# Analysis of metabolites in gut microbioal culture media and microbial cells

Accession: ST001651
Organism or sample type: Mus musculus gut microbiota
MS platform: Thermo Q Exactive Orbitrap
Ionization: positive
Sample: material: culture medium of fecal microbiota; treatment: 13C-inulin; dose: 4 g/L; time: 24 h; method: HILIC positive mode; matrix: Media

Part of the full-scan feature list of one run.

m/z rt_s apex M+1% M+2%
305.1161 141 3.9e6 - -
223.1278 141 3.5e6 - -
118.0323 141 3.0e6 - -
228.1446 141 2.8e6 - -
212.1279 141 2.5e6 - -
234.0354 141 2.3e6 - -
273.0899 141 2.2e6 - -
225.1346 141 1.9e6 - -
144.1018 141 1.6e6 - -
300.2476 141 1.5e6 - -
173.1284 141 1.5e6 - -
255.0737 141 1.4e6 - -
160.0968 141 1.4e6 - -
172.1330 141 1.3e6 - -
186.0760 141 1.3e6 - -
183.0763 141 1.3e6 - -
172.0966 141 1.2e6 - -
224.1314 141 1.2e6 - -
213.0867 141 1.1e6 - -
133.1246 141 1.0e6 - -
278.1864 141 9.8e5 - -
142.0862 141 9.5e5 - -
234.1333 141 8.5e5 - -
381.1874 141 8.4e5 - -
261.1434 141 7.8e5 - -
177.1418 141 7.1e5 - -
278.1156 143 5.3e6 14 -
158.0811 143 4.9e6 - -
182.0810 143 2.6e6 - -
262.1828 143 2.6e6 - -
296.2163 143 2.2e6 - -
149.0460 143 1.3e6 - -
277.1120 143 1.1e6 - -
190.1435 143 1.0e6 - -
175.1351 143 9.2e5 - -
148.0425 144 5.8e6 - -
180.0598 144 3.5e6 - -
128.0707 144 2.9e6 - -
266.1623 144 2.2e6 - -
133.0422 144 1.8e6 - -
217.1179 144 1.5e6 - -
111.1171 144 1.3e6 - -
179.0556 144 1.3e6 - -
177.0407 144 1.2e6 - -
156.0654 144 1.2e6 - -
244.1288 144 9.7e5 - -
183.1490 144 8.8e5 - -
261.1793 144 7.7e5 - -
119.0356 144 7.5e5 - -
218.2021 144 7.1e5 - -
273.1591 144 6.8e5 - -
169.1221 144 6.6e5 - -
176.0375 145 4.9e6 - -
169.1334 145 4.2e6 - -
295.1847 145 3.7e6 - -
312.2110 145 3.1e6 - -
177.0319 145 3.1e6 - -
219.2054 145 2.9e6 - -
178.0530 145 2.5e6 - -
277.1741 145 2.5e6 - -
176.0478 145 2.4e6 - -
223.1150 145 2.2e6 - -
295.2041 145 2.1e6 - -
261.0901 145 2.0e6 - -
171.1569 145 1.9e6 - -
203.1467 145 1.8e6 - -
247.2001 145 1.7e6 - -
191.1110 145 1.5e6 - -
302.2959 145 1.1e6 - -
201.1949 145 1.1e6 - -
175.1076 145 9.9e5 - -
234.1243 145 9.0e5 - -
294.1813 145 8.6e5 - -
235.1271 145 8.4e5 - -
165.1025 145 7.2e5 - -
294.2005 145 7.2e5 - -
248.2035 147 5.6e6 - -
299.2354 147 5.1e6 - -
171.0762 147 4.3e6 - -
217.1897 147 4.0e6 - -
314.3359 147 3.1e6 - -
312.3293 147 3.1e6 - -
266.2140 147 3.0e6 - -
169.1412 147 2.9e6 - -
263.1949 147 2.8e6 - -
185.1282 147 2.6e6 - -
156.1381 147 2.6e6 - -
167.1177 147 2.4e6 - -
357.2315 147 2.4e6 - -
128.1158 147 2.3e6 - -
313.3326 147 2.1e6 - -
282.2089 147 2.1e6 - -
310.3226 147 2.0e6 - -
178.0635 147 1.9e6 - -
316.3427 147 1.9e6 - -
283.2405 147 1.8e6 - -
235.2002 147 1.8e6 - -
311.3259 147 1.7e6 - -
300.2890 147 1.6e6 - -
253.1290 147 1.6e6 - -
259.0742 147 1.5e6 - -
311.2716 147 1.5e6 - -
132.0655 147 1.4e6 - -
308.3159 147 1.4e6 - -
298.2320 147 1.3e6 - -
213.1592 147 1.3e6 - -
309.3193 147 1.3e6 - -
224.1391 147 1.3e6 - -
162.1210 147 1.3e6 - -
199.1791 147 1.2e6 - -
216.1864 147 1.2e6 - -
301.2924 147 1.1e6 - -
146.0810 147 1.1e6 - -
187.1518 147 1.0e6 - -
194.1173 147 1.0e6 - -
291.1002 147 1.0e6 - -
158.1538 147 9.6e5 - -
159.1127 147 9.5e5 - -
315.2301 147 9.2e5 - -
160.0425 147 9.1e5 - -
215.0928 147 9.1e5 - -
153.0657 147 8.9e5 - -
114.0552 147 8.8e5 - -
206.1385 147 8.6e5 - -
168.0654 147 8.6e5 - -
265.2105 147 8.4e5 - -
324.3382 147 7.9e5 - -
74.0518 147 7.8e5 - -
294.3002 147 7.7e5 - -
207.1126 147 7.6e5 - -
375.2230 147 7.5e5 - -
188.1914 147 7.5e5 - -
282.2371 147 7.4e5 - -
263.1494 147 7.2e5 - -
154.0729 147 7.1e5 - -
328.3516 147 7.1e5 - -
217.0097 147 6.6e5 - -
281.2248 147 6.6e5 - -
274.0848 147 6.6e5 - -
151.0422 147 6.5e5 - -
330.3582 147 6.5e5 - -
171.1126 148 4.9e6 - -
242.1858 148 3.5e6 17 -
146.1650 148 3.5e6 - -
252.1468 148 2.2e6 - -
241.0582 148 1.9e6 - -
174.1487 148 1.8e6 - -
211.1187 148 1.7e6 - -
199.1439 148 1.6e6 - -
163.0526 148 1.6e6 - -
209.1281 148 1.2e6 - -
315.3393 148 1.2e6 - -
129.0562 148 1.2e6 - -
249.1228 148 1.2e6 - -
385.3456 148 1.1e6 - -
148.1717 148 1.1e6 - -
146.1175 148 1.0e6 - -
110.0715 148 1.0e6 - -
389.2206 148 1.0e6 - -
341.2367 148 1.0e6 - -
413.3765 148 9.4e5 - -
151.0963 148 9.3e5 - -
158.1175 148 8.9e5 - -
214.0639 148 8.9e5 - -
210.1234 148 8.3e5 - -
267.1450 148 8.1e5 - -
124.0394 148 8.1e5 - -
158.0269 148 8.0e5 - -
296.3068 148 7.8e5 - -
505.2866 148 7.2e5 - -
156.1494 148 7.1e5 - -
326.3448 148 7.0e5 - -
168.1379 148 6.9e5 - -
296.3344 148 6.8e5 - -
311.1986 148 6.8e5 - -
161.1195 148 6.8e5 - -
203.0846 148 6.7e5 - -
356.2282 148 6.4e5 - -
211.1075 150 6.7e6 10 -
228.1704 150 3.6e6 - -
270.1651 150 2.0e6 - -
139.0865 150 2.0e6 - -
153.1021 150 1.8e6 - -
125.0154 150 1.5e6 - -
141.1021 150 1.2e6 - -
207.0569 150 1.0e6 - -
70.0652 150 9.6e5 - -
194.0845 150 8.9e5 - -
305.1709 150 7.9e5 - -
150.0857 150 6.9e5 - -
82.0523 150 6.7e5 - -
201.1231 151 5.0e6 - -
226.1183 151 3.6e6 - -
277.1263 151 2.4e6 - -
276.1338 151 1.8e6 - -
240.1911 151 1.6e6 - -
262.1194 151 1.2e6 - -
239.0514 151 9.8e5 - -
298.3411 151 8.2e5 - -
251.1610 151 7.9e5 - -
